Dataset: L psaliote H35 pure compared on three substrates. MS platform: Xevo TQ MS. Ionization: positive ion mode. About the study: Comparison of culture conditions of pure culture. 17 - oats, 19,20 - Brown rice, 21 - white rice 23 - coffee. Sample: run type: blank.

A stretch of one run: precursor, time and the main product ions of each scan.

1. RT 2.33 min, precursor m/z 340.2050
m_z = np.array([301.0789,246.0193,244.9811,234.8349,233.2341,202.0304,182.2242,150.0787,132.1648,122.9234])
RelativeIntensity = np.array([100.0,41.5,24.2,19.5,18.7,23.9,22.8,32.0,34.9,23.1])

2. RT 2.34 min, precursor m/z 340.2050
m_z = np.array([323.2103,323.1566,302.0794,301.0887,301.0700,299.0570,282.1431,282.0393,240.0438,183.1229])
RelativeIntensity = np.array([19.2,26.8,66.7,51.7,100.0,21.4,17.8,53.8,45.1,30.1])

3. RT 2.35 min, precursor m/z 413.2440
m_z = np.array([396.2592,374.9434,373.2479,355.2231,353.2282,334.8350,327.2132,311.2739,274.3287,255.1346])
RelativeIntensity = np.array([100.0,27.4,28.9,46.6,78.3,27.7,50.3,31.0,35.2,37.3])

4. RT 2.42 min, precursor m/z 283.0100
m_z = np.array([268.9847,241.8834,223.8797,221.0943,213.8902,177.8113,174.1102,172.8593,157.8723,63.8929])
RelativeIntensity = np.array([75.2,82.1,100.0,57.2,66.0,66.0,87.1,80.6,68.7,60.7])

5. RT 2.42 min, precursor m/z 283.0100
m_z = np.array([242.2497,231.0302,226.8709,225.8710,225.0414,201.0861,199.9000,195.0333,172.8611,157.8701])
RelativeIntensity = np.array([22.6,31.4,41.9,23.0,49.6,38.3,100.0,38.3,43.9,30.2])

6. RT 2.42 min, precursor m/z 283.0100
m_z = np.array([267.2090,265.2498,247.2466,241.8886,241.0594,213.8862,197.1275,172.8673,172.8565,167.9470])
RelativeIntensity = np.array([63.9,58.0,73.8,68.5,55.6,83.8,63.9,81.9,65.2,100.0])

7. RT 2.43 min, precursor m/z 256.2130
m_z = np.array([254.3204,189.9150,165.1255,158.9759,133.0014,132.1690,130.9683,125.1375,99.8511,88.0325])
RelativeIntensity = np.array([15.7,15.2,16.4,13.8,100.0,21.5,11.4,12.1,13.0,12.8])

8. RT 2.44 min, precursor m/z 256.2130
m_z = np.array([242.1260,219.0591,217.9579,217.0298,212.0206,196.9144,192.9815,168.9196,133.0029,132.9911])
RelativeIntensity = np.array([34.8,36.2,28.0,30.0,58.7,30.7,30.7,28.0,100.0,69.9])

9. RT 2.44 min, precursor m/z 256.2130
m_z = np.array([215.0504,201.0227,200.1215,186.9066,174.9693,173.0165,168.9482,133.0018,132.9937,88.0765])
RelativeIntensity = np.array([11.2,19.7,24.6,10.9,12.2,21.0,16.1,100.0,21.8,10.5])

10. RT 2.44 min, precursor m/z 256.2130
m_z = np.array([256.2128,230.0763,215.0551,213.0623,197.8715,186.9151,171.8552,142.9088,133.0008,104.9711])
RelativeIntensity = np.array([10.3,11.1,18.8,9.7,9.5,31.1,19.2,11.6,100.0,9.7])

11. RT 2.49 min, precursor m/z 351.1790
m_z = np.array([313.1765,311.0526,292.9227,265.0478,261.1380,254.8673,250.0050,247.0500,194.0720,141.9612])
RelativeIntensity = np.array([35.1,100.0,20.1,40.5,59.0,51.4,24.3,21.4,41.5,22.4])

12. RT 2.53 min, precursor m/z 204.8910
m_z = np.array([167.0191,166.9598,164.9921,149.0618,143.0516,138.9686,138.9600,132.0851,123.8785,97.9254])
RelativeIntensity = np.array([28.1,100.0,30.8,28.6,33.7,64.9,32.3,28.1,30.2,43.7])

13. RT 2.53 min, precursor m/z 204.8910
m_z = np.array([184.9690,180.0651,166.9674,164.9688,149.0523,148.9464,138.9637,134.0107,130.0036,117.0744])
RelativeIntensity = np.array([57.8,43.1,36.6,59.1,59.6,61.5,100.0,74.3,80.7,38.5])

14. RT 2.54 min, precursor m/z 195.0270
m_z = np.array([139.0674,138.0663,116.9774,110.0699])
RelativeIntensity = np.array([5.8,100.0,4.6,8.2])

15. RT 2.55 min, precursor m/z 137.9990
m_z = np.array([128.9490,114.9645,110.0728,110.0575,109.0407,98.9810,98.9614,96.9592,83.0630,80.9443])
RelativeIntensity = np.array([61.0,86.2,39.8,26.5,19.4,17.2,53.2,100.0,31.2,14.9])

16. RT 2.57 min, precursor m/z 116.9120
m_z = np.array([102.0137,102.0040,60.9847,58.0632])
RelativeIntensity = np.array([34.5,23.2,100.0,43.6])

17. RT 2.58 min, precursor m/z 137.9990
m_z = np.array([128.9475,113.0608,110.0687,98.9650,97.9604,97.0180,96.9620,83.0594,66.0392,55.9340])
RelativeIntensity = np.array([14.7,50.5,31.7,11.8,16.9,14.0,100.0,11.8,15.1,37.9])

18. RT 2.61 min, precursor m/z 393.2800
m_z = np.array([393.2857,355.2390,349.0519,319.1363,294.8922,286.7522,252.1725,192.9938,136.0078,123.0705])
RelativeIntensity = np.array([100.0,41.0,75.8,51.6,39.1,87.8,43.9,49.2,41.0,57.5])

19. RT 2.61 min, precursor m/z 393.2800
m_z = np.array([354.2637,354.2133,336.9940,294.9998,283.9893,268.1870,268.1766,267.1673,208.0130,155.9810])
RelativeIntensity = np.array([32.7,97.3,100.0,29.4,68.6,90.2,33.4,33.8,28.8,28.1])

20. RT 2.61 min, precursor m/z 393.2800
m_z = np.array([393.2826,373.2450,355.2298,354.2235,350.0804,349.0575,268.1828,185.1465,123.1171,114.9843])
RelativeIntensity = np.array([56.4,29.7,39.6,51.8,38.8,100.0,59.3,59.9,44.7,29.1])

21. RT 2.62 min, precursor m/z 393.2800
m_z = np.array([355.2306,354.2325,350.8848,311.1693,298.8734,283.2387,268.1833,265.9133,197.1342,192.9384])
RelativeIntensity = np.array([70.8,45.6,48.5,81.5,42.7,47.6,95.1,53.4,42.7,100.0])

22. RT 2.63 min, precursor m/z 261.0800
m_z = np.array([237.8035,222.9638,221.9927,204.9496,178.9725,172.8598,160.9635,133.9972,133.0001,111.9562])
RelativeIntensity = np.array([29.1,38.4,18.0,100.0,19.1,20.0,23.5,19.9,75.2,19.8])

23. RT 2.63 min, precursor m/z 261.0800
m_z = np.array([222.9610,205.9119,205.1283,204.9512,204.9326,179.0768,160.9636,160.9526,133.0033,132.9930])
RelativeIntensity = np.array([37.9,12.0,20.2,100.0,19.7,18.9,37.6,17.3,32.2,18.5])

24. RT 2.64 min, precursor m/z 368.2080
m_z = np.array([353.0424,351.2119,328.1804,328.0835,327.0780,303.1909,289.0427,283.1428,277.0838,183.0661])
RelativeIntensity = np.array([82.5,32.3,39.5,33.3,33.3,100.0,36.7,41.6,38.8,34.0])

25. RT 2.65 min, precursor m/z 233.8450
m_z = np.array([196.2097,195.9314,195.0874,194.9712,194.9566,176.9546,150.9672,138.0706,134.8920,95.0621])
RelativeIntensity = np.array([9.4,22.3,100.0,13.8,62.7,12.4,8.9,10.6,9.8,11.0])

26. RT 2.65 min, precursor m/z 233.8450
m_z = np.array([195.9545,195.9350,195.0877,194.9717,194.9562,192.9822,176.9615,150.9628,138.0648,133.1107])
RelativeIntensity = np.array([5.8,7.7,100.0,8.1,30.1,7.6,11.0,10.9,6.4,6.1])

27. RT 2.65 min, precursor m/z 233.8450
m_z = np.array([196.0824,195.9288,195.0869,194.9678,194.9524,192.9731,152.9006,151.9598,150.9599,138.0645])
RelativeIntensity = np.array([16.4,11.0,100.0,11.5,15.7,13.9,7.6,6.8,7.7,8.8])

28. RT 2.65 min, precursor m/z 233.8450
m_z = np.array([196.9958,196.0920,195.9356,195.0887,194.9576,192.9751,176.9578,163.0040,150.9663,138.0674])
RelativeIntensity = np.array([12.8,10.4,20.8,100.0,40.3,10.0,8.1,7.9,7.1,14.4])

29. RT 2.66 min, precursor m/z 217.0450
m_z = np.array([201.0412,178.0138,178.0037,175.0770,155.0750,147.0542,141.0091,133.9266,128.9513,79.0527])
RelativeIntensity = np.array([26.9,30.3,24.5,51.9,22.6,28.4,59.6,100.0,58.7,36.1])

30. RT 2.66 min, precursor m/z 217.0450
m_z = np.array([201.0423,183.0255,175.0155,169.9102,159.0242,141.0077,137.9865,133.9262,129.0262,96.9605])
RelativeIntensity = np.array([100.0,21.9,33.7,54.5,27.0,57.9,22.5,44.3,23.1,57.4])

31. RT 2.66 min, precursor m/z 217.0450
m_z = np.array([201.0458,196.0240,178.0131,160.0024,137.9940,135.9229,134.9305,133.9249,96.9635,92.9018])
RelativeIntensity = np.array([37.9,11.7,30.7,23.7,22.3,12.0,11.6,100.0,32.5,20.9])

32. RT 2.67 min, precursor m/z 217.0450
m_z = np.array([201.0482,200.0170,165.0639,159.0204,141.0130,138.0002,133.9292,112.9674,96.9598,92.9033])
RelativeIntensity = np.array([40.3,14.9,15.2,20.0,16.8,25.6,100.0,15.8,28.1,20.5])

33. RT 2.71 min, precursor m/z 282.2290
m_z = np.array([282.2310,276.1872,265.2453,233.2799,206.9524,205.1040,202.8617,182.8748,157.8727,128.9515])
RelativeIntensity = np.array([100.0,38.0,35.1,38.5,44.9,36.8,43.2,49.3,30.3,32.5])

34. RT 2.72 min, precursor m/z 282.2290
m_z = np.array([282.2280,243.0823,241.8893,225.0694,223.8710,211.9074,200.0214,199.1127,189.9088,182.9603])
RelativeIntensity = np.array([100.0,52.6,18.3,19.7,17.3,23.1,17.7,22.4,22.8,18.3])

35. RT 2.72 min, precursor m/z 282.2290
m_z = np.array([282.2303,265.2534,241.8882,240.1408,240.0841,223.0397,197.9369,172.8630,138.9836,129.1143])
RelativeIntensity = np.array([100.0,24.2,27.4,26.0,22.8,34.0,20.6,32.6,28.6,32.2])

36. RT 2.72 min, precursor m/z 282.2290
m_z = np.array([254.1383,243.0880,241.8815,218.9859,202.0519,193.9350,177.1711,172.8613,157.0035,67.0520])
RelativeIntensity = np.array([55.8,54.1,81.8,71.1,53.8,62.5,44.2,100.0,45.0,60.5])

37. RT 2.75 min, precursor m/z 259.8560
m_z = np.array([213.0795,204.9557,201.9427,180.9511,159.0263,140.0200,134.9979,133.0002,93.0732,77.0381])
RelativeIntensity = np.array([24.5,91.7,25.2,29.8,38.8,31.2,30.8,100.0,21.4,20.9])

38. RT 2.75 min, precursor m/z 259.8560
m_z = np.array([204.9578,204.9484,201.0454,178.9223,176.9720,176.9269,160.9634,134.0049,133.0024,60.0023])
RelativeIntensity = np.array([11.8,40.4,14.3,11.5,12.3,15.7,22.2,8.8,100.0,9.5])

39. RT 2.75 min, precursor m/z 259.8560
m_z = np.array([222.9597,221.0300,213.0640,204.9515,192.0043,160.9592,134.9953,134.0023,133.0027,100.0222])
RelativeIntensity = np.array([30.0,27.5,9.5,36.9,8.6,24.4,20.1,14.2,100.0,9.7])

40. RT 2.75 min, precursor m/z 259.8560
m_z = np.array([220.9239,204.9474,176.9340,161.1315,160.9617,134.9963,133.1442,133.0007,106.9679,104.9735])
RelativeIntensity = np.array([29.4,55.3,18.8,11.8,15.1,14.0,18.4,100.0,11.6,17.1])

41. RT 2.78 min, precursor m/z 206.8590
m_z = np.array([189.0543,178.0889,169.0442,169.0028,168.9562,166.9592,150.9675,149.0576,145.0427,119.0941])
RelativeIntensity = np.array([29.9,32.3,52.7,61.1,24.6,100.0,44.3,25.7,84.5,24.4])

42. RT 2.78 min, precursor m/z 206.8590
m_z = np.array([169.0491,166.9598,164.9838,149.0582,146.9782,138.9662,138.9516,120.9539,96.9553,84.9635])
RelativeIntensity = np.array([23.7,100.0,15.1,21.1,21.4,66.6,63.5,50.6,16.0,27.9])

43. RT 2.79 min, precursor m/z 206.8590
m_z = np.array([191.9717,189.0533,188.1451,187.0515,179.0948,178.0879,169.0002,166.9607,128.9533,126.9465])
RelativeIntensity = np.array([22.3,32.3,70.2,22.4,33.5,34.8,22.2,100.0,34.2,21.7])

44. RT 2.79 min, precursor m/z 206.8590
m_z = np.array([188.0294,178.0867,168.9531,166.9614,166.9526,164.9841,164.1091,151.0732,138.9640,124.9697])
RelativeIntensity = np.array([50.1,27.4,51.0,100.0,50.5,24.6,23.6,32.4,77.1,34.0])

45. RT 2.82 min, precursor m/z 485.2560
m_z = np.array([402.1360,399.1466,385.9992,367.3615,298.0652,288.9821,243.1460,215.1896,88.9106,70.0691])
RelativeIntensity = np.array([54.9,30.1,49.4,29.2,34.3,25.3,25.9,100.0,34.3,31.2])

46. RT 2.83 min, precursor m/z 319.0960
m_z = np.array([312.0972,303.1017,301.7553,279.0992,261.1348,251.9178,233.9062,208.1060,189.9177,161.9197])
RelativeIntensity = np.array([24.9,26.4,24.0,30.3,24.6,24.3,100.0,24.6,63.0,36.3])

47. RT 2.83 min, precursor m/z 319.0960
m_z = np.array([303.0398,280.0561,279.9049,279.0895,278.1017,247.0023,233.9025,189.9161,189.1283,161.9200])
RelativeIntensity = np.array([26.4,32.2,61.5,35.1,33.2,29.3,100.0,42.8,28.8,84.9])

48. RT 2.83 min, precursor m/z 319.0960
m_z = np.array([279.0943,277.1235,262.9273,260.1322,251.9123,237.0485,233.9022,189.9156,161.9229,131.0224])
RelativeIntensity = np.array([84.7,35.9,42.9,35.3,33.5,38.3,96.5,82.4,100.0,40.6])

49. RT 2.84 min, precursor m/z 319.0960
m_z = np.array([280.1046,279.0967,279.0688,258.8775,233.9108,230.8926,192.9216,189.9149,161.9200,135.1132])
RelativeIntensity = np.array([33.4,77.2,25.1,26.0,46.8,29.5,32.2,100.0,70.5,36.1])

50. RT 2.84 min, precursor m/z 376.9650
m_z = np.array([362.2364,359.0477,336.1742,335.1683,334.9039,333.1434,294.8153,238.0560,199.1505,149.1385])
RelativeIntensity = np.array([58.8,61.8,86.7,100.0,46.7,58.0,52.0,46.0,46.0,54.3])

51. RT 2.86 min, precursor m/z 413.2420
m_z = np.array([396.2771,396.0752,395.0879,395.0497,355.2421,353.2357,353.2172,334.8311,274.7317,169.1569])
RelativeIntensity = np.array([63.5,56.0,46.6,52.9,95.2,53.3,100.0,54.4,73.9,47.0])

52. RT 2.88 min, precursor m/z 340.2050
m_z = np.array([321.1292,302.9629,301.1797,301.0754,292.1323,235.9097,233.8754,225.0895,126.9173,94.8753])
RelativeIntensity = np.array([41.2,37.6,43.4,93.5,100.0,45.9,36.5,35.9,36.5,42.4])

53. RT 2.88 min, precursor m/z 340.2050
m_z = np.array([303.1899,302.0722,301.0782,282.9549,275.1671,265.2486,256.1634,241.1434,238.0787,236.0514])
RelativeIntensity = np.array([11.2,10.9,100.0,30.9,32.8,13.3,13.3,12.3,13.9,11.2])

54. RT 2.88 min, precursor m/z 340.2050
m_z = np.array([325.0179,304.1924,303.0443,302.0695,301.0756,298.9898,281.1144,255.9184,247.9244,224.0107])
RelativeIntensity = np.array([13.8,16.9,13.8,25.2,100.0,21.6,12.5,12.2,13.3,10.4])

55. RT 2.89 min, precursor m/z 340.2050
m_z = np.array([322.0427,302.0817,301.0736,259.8399,255.0262,252.9895,229.0363,213.0188,195.0428,142.1596])
RelativeIntensity = np.array([11.0,13.7,100.0,25.2,11.6,12.6,10.9,12.1,13.1,15.3])

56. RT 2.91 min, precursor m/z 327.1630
m_z = np.array([297.0889,288.0380,265.0186,254.9355,246.8616,216.0315,211.9692,202.8721,201.8837,195.9281])
RelativeIntensity = np.array([51.4,59.8,68.2,57.0,75.6,55.2,55.1,68.2,58.9,100.0])

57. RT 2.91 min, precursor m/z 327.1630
m_z = np.array([311.0561,311.0421,285.2993,270.0939,268.9759,246.8527,244.1172,202.8763,172.8669,97.9636])
RelativeIntensity = np.array([100.0,56.1,50.8,45.2,82.0,42.2,56.6,58.0,79.5,48.1])

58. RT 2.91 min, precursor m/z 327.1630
m_z = np.array([288.9679,285.1237,202.8732,197.9261,195.9358,195.9248,179.0967,153.9941,153.0697,133.0834])
RelativeIntensity = np.array([54.1,53.4,58.7,60.9,49.2,78.5,45.8,100.0,53.4,57.9])

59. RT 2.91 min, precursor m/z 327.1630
m_z = np.array([323.0192,312.1089,265.0504,263.7462,249.0666,218.8661,202.8741,197.9322,196.9325,195.9334])
RelativeIntensity = np.array([38.1,100.0,42.0,39.2,38.6,92.0,46.6,35.8,41.5,59.1])

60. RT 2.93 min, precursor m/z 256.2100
m_z = np.array([238.1049,226.8687,219.1235,215.0560,212.0769,195.0550,188.0865,177.0835,169.9562,133.0028])
RelativeIntensity = np.array([22.0,14.8,29.7,17.3,21.7,19.1,19.8,23.3,16.2,100.0])

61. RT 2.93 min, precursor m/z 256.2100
m_z = np.array([226.2727,215.0583,200.1048,199.1409,199.0447,199.0160,197.8642,175.9669,173.0270,133.0023])
RelativeIntensity = np.array([37.1,16.9,15.4,25.7,16.5,18.7,15.8,13.2,23.0,100.0])

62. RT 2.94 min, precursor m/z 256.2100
m_z = np.array([216.0186,215.0508,199.0189,188.9059,176.9363,173.9520,168.9497,133.0019,131.0851,95.0890])
RelativeIntensity = np.array([14.1,16.6,21.8,15.6,19.4,14.7,26.3,100.0,16.6,17.5])

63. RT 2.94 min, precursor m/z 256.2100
m_z = np.array([238.8912,226.0897,217.1360,216.8996,173.9544,168.9501,159.1199,152.9164,133.0009,132.9341])
RelativeIntensity = np.array([11.2,28.5,11.5,15.3,32.9,16.7,11.0,15.3,100.0,12.6])

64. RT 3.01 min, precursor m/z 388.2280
m_z = np.array([377.1303,371.2328,358.2900,350.0659,329.0211,328.2198,320.2016,309.1737,269.0633,194.0256])
RelativeIntensity = np.array([24.1,100.0,28.5,40.1,31.6,23.7,33.4,22.8,32.5,27.7])

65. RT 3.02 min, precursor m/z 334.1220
m_z = np.array([319.9555,294.0572,293.1220,293.0279,258.8755,243.7928,221.9771,215.8738,194.9585,74.9393])
RelativeIntensity = np.array([89.5,58.8,51.8,100.0,51.8,82.5,68.5,57.9,52.6,69.3])

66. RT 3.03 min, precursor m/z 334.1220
m_z = np.array([301.1819,294.9807,291.0956,255.1107,254.1130,251.0114,249.1004,248.9756,189.9085,172.8627])
RelativeIntensity = np.array([70.7,44.1,36.5,44.1,35.6,100.0,30.5,31.3,33.9,30.5])

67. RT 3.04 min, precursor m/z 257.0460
m_z = np.array([241.0721,223.0525,215.0844,172.0641,171.0598,171.0263,160.9106,153.0498,133.0076,132.9985])
RelativeIntensity = np.array([58.7,31.3,100.0,44.0,59.0,35.0,33.6,62.6,51.1,61.7])

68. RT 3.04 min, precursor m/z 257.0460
m_z = np.array([241.0597,215.0865,178.9200,171.0693,171.0586,171.0233,169.0437,153.0551,153.0438,133.0004])
RelativeIntensity = np.array([22.2,21.8,25.8,42.5,47.3,22.9,85.4,21.9,37.4,100.0])

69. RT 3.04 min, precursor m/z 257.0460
m_z = np.array([241.0661,215.0860,197.0389,194.9862,174.9666,155.0286,153.0480,145.0401,133.0002,127.0332])
RelativeIntensity = np.array([39.8,70.9,90.2,39.3,52.1,48.8,73.7,43.4,100.0,35.7])

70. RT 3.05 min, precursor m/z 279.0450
m_z = np.array([202.0503,201.0466])
RelativeIntensity = np.array([7.0,100.0])

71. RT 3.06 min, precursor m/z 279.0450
m_z = np.array([202.0525,201.0453])
RelativeIntensity = np.array([10.8,100.0])

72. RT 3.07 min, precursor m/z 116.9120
m_z = np.array([104.1134,90.0333,58.0652])
RelativeIntensity = np.array([17.6,100.0,17.0])

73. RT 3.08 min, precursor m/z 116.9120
m_z = np.array([77.0388])
RelativeIntensity = np.array([100.0])

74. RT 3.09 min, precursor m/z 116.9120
m_z = np.array([102.0130,91.0520])
RelativeIntensity = np.array([78.6,100.0])

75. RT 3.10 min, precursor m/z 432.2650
m_z = np.array([394.2947,393.2987,377.0067,353.2219,352.2074,351.2069,349.1917,349.0163,321.0062,311.1606])
RelativeIntensity = np.array([25.7,70.1,51.1,48.7,18.5,100.0,20.6,17.8,42.5,17.1])

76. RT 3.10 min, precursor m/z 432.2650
m_z = np.array([394.2987,393.3055,377.0046,354.2221,353.2282,352.2159,351.2127,350.1992,305.2007,133.0945])
RelativeIntensity = np.array([16.1,31.2,15.9,15.1,33.2,19.9,100.0,15.9,28.1,15.3])

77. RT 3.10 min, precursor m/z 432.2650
m_z = np.array([393.3025,377.0083,371.1386,353.2270,352.2132,351.2176,351.2029,347.0717,321.0192,305.0204])
RelativeIntensity = np.array([31.1,58.9,24.8,89.9,62.0,100.0,62.5,45.6,33.0,27.9])

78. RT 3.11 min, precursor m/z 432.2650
m_z = np.array([393.2929,391.0214,377.0060,353.2255,352.2096,351.2136,330.9520,321.0194,311.1568,305.1982])
RelativeIntensity = np.array([51.3,25.8,30.3,41.5,19.9,100.0,19.4,22.2,23.3,30.8])

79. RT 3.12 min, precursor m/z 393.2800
m_z = np.array([375.3194,355.2505,349.0544,269.1856,268.1796,211.1500,194.1234,174.9060,155.0853,119.9202])
RelativeIntensity = np.array([26.7,27.2,39.2,63.0,100.0,22.4,37.2,39.9,32.7,43.4])

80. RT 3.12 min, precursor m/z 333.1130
m_z = np.array([304.2790,295.1437,277.1116,257.1065,253.0254,252.9210,246.8855,237.9757,214.9518,167.9983])
RelativeIntensity = np.array([61.5,100.0,81.2,63.7,64.6,80.1,57.3,57.1,80.1,81.2])

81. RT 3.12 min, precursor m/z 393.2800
m_z = np.array([375.3079,355.2483,354.2259,349.0434,339.0802,337.0147,269.1823,268.1848,237.0340,163.0391])
RelativeIntensity = np.array([20.2,24.8,34.6,32.4,21.9,28.3,37.7,100.0,51.8,23.1])

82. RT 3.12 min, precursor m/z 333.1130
m_z = np.array([293.0182,287.0937,276.9627,270.9954,265.0264,253.1041,236.0718,222.2299,209.9591,191.2157])
RelativeIntensity = np.array([40.1,32.1,100.0,32.1,54.2,32.8,77.8,38.9,35.9,49.6])

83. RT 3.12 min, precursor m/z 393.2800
m_z = np.array([356.2368,349.0539,305.0741,303.1933,276.8786,269.1905,268.1888,267.1690,255.8787,155.9774])
RelativeIntensity = np.array([37.3,100.0,56.5,62.1,56.5,46.1,95.3,44.7,40.4,36.0])

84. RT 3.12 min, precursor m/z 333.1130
m_z = np.array([322.2350,293.0368,291.0955,288.9928,277.9858,274.8682,257.1326,247.9276,187.9087,124.9866])
RelativeIntensity = np.array([57.6,66.7,41.4,53.6,41.4,100.0,72.8,44.5,60.6,51.6])

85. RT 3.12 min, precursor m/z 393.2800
m_z = np.array([355.2112,354.2140,322.0511,313.1902,309.0858,285.0928,269.1837,268.1795,257.0385,95.0560])
RelativeIntensity = np.array([36.9,96.1,44.7,39.7,37.4,38.5,65.5,100.0,69.8,33.0])

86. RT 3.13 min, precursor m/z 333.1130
m_z = np.array([295.0377,263.9763,250.0145,248.9856,246.8823,243.9483,237.0558,220.9170,211.0286,186.9660])
RelativeIntensity = np.array([56.1,87.7,51.0,56.1,71.4,100.0,49.0,50.0,61.2,55.1])

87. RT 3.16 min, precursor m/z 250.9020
m_z = np.array([234.0531,233.9746,210.9872,210.0484,209.1101,192.9838,183.9369,131.0146,124.8969,60.0830])
RelativeIntensity = np.array([29.1,40.6,100.0,26.8,52.0,58.1,26.0,26.0,26.0,31.4])

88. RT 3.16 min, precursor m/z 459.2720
m_z = np.array([384.1239,378.0173,377.0135,376.9991,358.9951,349.0042,321.0132,293.0196,277.0332,261.0046])
RelativeIntensity = np.array([17.1,13.5,100.0,45.2,13.8,24.4,85.6,22.5,24.2,18.2])

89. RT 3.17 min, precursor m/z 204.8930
m_z = np.array([190.9828,166.9579,163.0365,162.9985,159.0436,156.9749,138.9684,121.1074,120.9559,80.9438])
RelativeIntensity = np.array([19.6,100.0,38.2,23.0,43.6,50.4,30.3,24.0,27.4,25.4])

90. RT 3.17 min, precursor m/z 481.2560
m_z = np.array([481.2580,444.0229,442.2979,441.2998,401.9968,397.0776,360.9577,359.0835,332.9752,177.1702])
RelativeIntensity = np.array([100.0,9.4,11.5,19.6,27.6,13.4,15.6,8.2,11.7,8.8])

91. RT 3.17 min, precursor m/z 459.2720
m_z = np.array([445.0502,380.8969,378.0060,377.0054,349.0123,322.0137,321.0179,305.0232,293.0230,271.0168])
RelativeIntensity = np.array([12.6,17.8,19.4,100.0,25.4,30.3,45.9,11.0,14.2,19.9])

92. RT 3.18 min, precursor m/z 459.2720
m_z = np.array([383.8938,378.7893,378.0579,378.0156,377.0052,358.9969,349.0116,321.0171,303.0103,292.9911])
RelativeIntensity = np.array([10.3,10.6,11.2,19.4,100.0,25.4,17.6,57.1,14.8,15.4])

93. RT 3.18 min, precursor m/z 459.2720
m_z = np.array([419.1901,395.0163,378.0032,377.0104,376.9521,330.9444,321.0184,320.9862,293.0248,195.0835])
RelativeIntensity = np.array([21.5,14.8,17.1,100.0,19.3,17.6,64.5,16.5,40.7,22.2])

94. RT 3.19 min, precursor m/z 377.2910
m_z = np.array([359.1231,340.2418,340.2029,338.0207,336.1611,335.1674,275.1487,259.0192,254.7971,251.1800])
RelativeIntensity = np.array([58.5,100.0,69.5,63.6,86.6,78.3,56.0,62.0,98.0,82.8])

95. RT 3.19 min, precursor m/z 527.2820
m_z = np.array([397.2105,388.3933,369.3062,355.1962,226.1224,208.1415,208.1059,207.1202,114.0542,113.0603])
RelativeIntensity = np.array([43.5,16.9,20.3,100.0,26.4,23.3,16.4,17.0,19.8,65.6])

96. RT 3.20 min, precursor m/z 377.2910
m_z = np.array([340.2444,338.0888,336.1739,335.1588,333.1526,321.0618,294.8367,281.2028,272.8430,209.1368])
RelativeIntensity = np.array([100.0,22.8,22.5,25.4,26.5,40.4,22.5,38.4,27.7,23.4])

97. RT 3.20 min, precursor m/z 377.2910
m_z = np.array([359.0755,349.1129,340.2421,335.1714,303.1977,301.8421,293.2300,293.1260,251.1812,171.1254])
RelativeIntensity = np.array([28.3,28.8,100.0,44.9,20.6,17.9,23.7,27.8,17.4,56.4])

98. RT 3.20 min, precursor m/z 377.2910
m_z = np.array([340.2523,340.2372,340.2048,334.9196,307.3584,253.1807,245.9368,197.1288,172.9646,159.1187])
RelativeIntensity = np.array([100.0,58.1,47.7,66.7,49.4,97.1,56.3,53.7,72.8,69.3])

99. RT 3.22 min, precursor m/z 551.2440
m_z = np.array([533.3985,491.1923,453.7701,439.1734,391.9438,384.4739,342.0051,340.0497,245.0882,177.0588])
RelativeIntensity = np.array([74.3,72.8,80.0,64.3,100.0,70.0,65.7,67.2,80.0,68.6])

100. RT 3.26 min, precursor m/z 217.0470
m_z = np.array([201.0456,200.0755,188.0781,178.0112,160.0009,141.0143,137.9919,133.9254,96.9615,92.9018])
RelativeIntensity = np.array([23.1,32.6,28.5,43.3,70.9,19.8,30.9,71.1,100.0,19.9])
